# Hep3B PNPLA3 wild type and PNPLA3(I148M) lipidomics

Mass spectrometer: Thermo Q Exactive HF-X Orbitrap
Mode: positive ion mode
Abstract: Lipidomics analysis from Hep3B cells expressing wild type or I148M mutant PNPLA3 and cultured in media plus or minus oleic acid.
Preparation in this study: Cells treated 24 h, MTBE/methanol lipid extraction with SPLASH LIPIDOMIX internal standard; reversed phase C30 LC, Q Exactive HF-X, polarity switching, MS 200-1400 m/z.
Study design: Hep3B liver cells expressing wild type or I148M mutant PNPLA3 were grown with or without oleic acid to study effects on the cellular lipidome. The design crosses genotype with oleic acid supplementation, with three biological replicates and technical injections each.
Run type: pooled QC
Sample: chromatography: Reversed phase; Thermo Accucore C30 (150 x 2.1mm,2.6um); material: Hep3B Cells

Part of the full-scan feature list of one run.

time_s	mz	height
1170	758.5681	6.4e5
1170	970.7860	5.0e6
1170	968.9167	2.4e6
1170	863.7100	1.6e6
1170	951.8837	1.5e6
1170	882.8092	1.1e6
1170	993.7286	9.4e5
1170	914.7790	7.4e5
1171	1675.4585	4.4e6
1171	977.7546	2.4e6
1171	383.3306	1.5e6
1171	761.5876	1.1e6
1171	984.8021	1.0e6
1171	915.7829	8.1e5
1171	1010.8187	6.7e5
1171	902.8164	6.4e5
1171	787.6036	6.4e5
1172	1421.0207	7.4e6
1172	1677.4589	2.9e6
1172	970.8394	1.1e6
1172	864.7601	8.0e5
1173	1001.8239	8.8e5
1173	527.4344	6.2e5
1174	891.6838	6.5e6
1174	1430.0107	2.5e6
1174	912.8019	2.3e6
1174	1251.1411	1.1e6
1174	1403.9958	1.0e6
1174	639.5816	9.6e5
1174	863.2892	9.1e5
1175	926.7800	5.5e6
1175	952.7959	5.4e6
1175	917.6991	5.3e6
1175	850.6978	4.5e6
1175	1749.4916	3.0e6
1175	1723.4766	2.6e6
1175	938.8186	2.3e6
1175	571.4722	1.9e6
1175	704.6293	1.3e6
1175	1451.9903	1.3e6
1175	1268.1642	1.0e6
1175	686.6565	7.7e5
1175	217.6899	6.0e5
1176	879.7425	2.4e6
1176	1775.5051	2.3e6
1176	1456.0269	2.3e6
1176	597.4874	2.0e6
1176	1781.4641	1.6e6
1176	888.9693	1.2e6
1176	904.6755	1.1e6
1177	687.6305	2.7e6
1177	978.8125	2.0e6
1177	944.7177	1.8e6
1177	929.7465	1.6e6
1177	1802.5288	1.3e6
1177	854.7290	9.7e5
1177	1699.4744	4.6e6
1177	1673.4578	4.5e6
1177	1704.4313	1.9e6
1178	841.6677	6.5e6
1178	1725.4898	5.0e6
1178	214.4665	3.5e6
1178	813.9065	2.5e6
1178	827.6568	2.4e6
1178	814.8989	1.5e6
1179	205.1807	1.7e6
1179	644.4939	1.3e6
1179	1644.3740	1.1e6
1180	850.7474	7.7e6
1180	815.6530	4.8e6
1180	520.5082	3.3e6
1180	801.3139	1.6e6
1180	822.7922	1.6e6
1180	302.7916	1.5e6
1180	205.4368	1.4e6
1180	968.8802	1.4e6
1180	205.1860	1.3e6
1180	205.4319	1.3e6
1180	352.2455	1.2e6
1181	1602.3795	7.2e6
1181	1576.3655	3.6e6
1181	878.7717	2.2e6
1181	700.6061	1.6e6
1181	803.7095	1.6e6
1181	837.7702	1.5e6
1181	1619.3625	1.3e6
1182	773.6631	4.6e6
1182	1655.4175	4.4e6
1182	1628.3960	4.1e6
1182	438.3786	1.1e6
1183	211.6847	1.6e6
1183	788.2129	1.4e6
1183	211.6901	1.4e6
1184	551.5031	7.9e6
1184	211.9357	1.1e6
1184	846.3047	1.0e6
1184	211.9406	8.3e5
1184	902.7797	7.9e6
1184	927.7408	6.8e6
1184	839.5969	3.7e6
1184	854.0034	3.6e6
1184	1654.4153	3.1e6
1184	888.7997	2.8e6
1184	840.5874	2.1e6
1184	1682.4379	2.0e6
1185	1751.5034	7.6e6
1185	985.8810	3.0e6
1185	978.8126	2.9e6
1185	943.7142	2.5e6
1185	1827.5398	2.2e6
1185	855.0185	2.1e6
1185	1731.4496	1.5e6
1185	1803.5346	1.4e6
1186	901.7262	7.0e6
1186	1777.5194	3.8e6
1186	623.5036	2.6e6
1186	963.9060	2.1e6
1186	829.7285	1.6e6
1186	880.3540	1.5e6
1186	807.7263	1.3e6
1186	639.5817	1.0e6
1187	601.5185	6.7e6
1187	903.7834	4.5e6
1187	917.7001	2.1e6
1187	1679.4891	1.5e6
1187	746.5649	1.0e6
1188	1267.1615	3.5e6
1188	1680.4318	2.2e6
1188	1706.4466	2.1e6
1188	968.8825	1.4e6
1188	605.5421	1.1e6
1189	578.5219	5.6e6
1189	867.6832	4.3e6
1189	1250.1356	3.1e6
1189	1637.4578	2.4e6
1189	875.7108	2.2e6
1189	384.3256	1.3e6
1189	556.4417	1.0e6
1189	217.1047	8.7e5
1190	865.2816	1.6e6
1190	540.4470	1.2e6
1190	725.6881	1.1e6
1190	838.7852	9.0e5
1190	218.1887	8.6e5
1191	759.6720	1.7e6
1191	1733.4689	1.2e6
1191	1612.4456	1.1e6
1192	914.7775	5.7e6
1192	928.7945	5.6e6
1192	893.6989	4.8e6
1192	868.6864	3.0e6
1192	872.8472	1.6e6
1192	890.7307	1.2e6
1192	663.6398	8.5e5
1192	919.7136	4.0e6
1192	954.8122	3.6e6
1192	729.6571	2.2e6
1192	939.8117	2.1e6
1192	724.6042	1.9e6
1192	986.8174	1.5e6
1192	1730.5202	1.5e6
1192	627.5346	1.4e6
1192	452.3944	1.1e6
1192	628.4989	9.4e5
1192	966.8145	7.5e5
1193	960.8020	2.2e6
1193	214.4684	2.2e6
1193	683.6564	2.0e6
1194	599.5031	4.7e6
1194	1423.0359	3.3e6
1194	1754.5231	2.9e6
1194	680.4803	1.2e6
1194	890.9599	1.2e6
1194	841.7157	1.2e6
1195	1004.8276	7.0e6
1195	969.7294	6.9e6
1195	1879.5671	5.2e6
1195	589.5184	4.4e6
1195	665.6545	3.8e6
1195	717.6131	1.3e6
1195	237.4471	1.2e6
1195	713.6543	9.4e5
1196	1765.5211	5.8e6
1196	214.4655	4.2e6
1196	1791.5359	3.8e6
1196	1450.0551	3.3e6
1196	990.8448	2.4e6
1196	989.8274	2.3e6
1196	915.6351	2.1e6
1196	855.7432	1.8e6
1196	237.1959	1.8e6
1196	1809.4935	1.5e6
1196	841.8492	1.4e6
1196	237.2024	1.4e6
1196	584.4725	1.3e6
1196	838.7669	8.5e5
1197	649.5185	6.9e6
1197	943.7155	6.5e6
1197	1777.5216	3.9e6
1197	932.7767	2.5e6
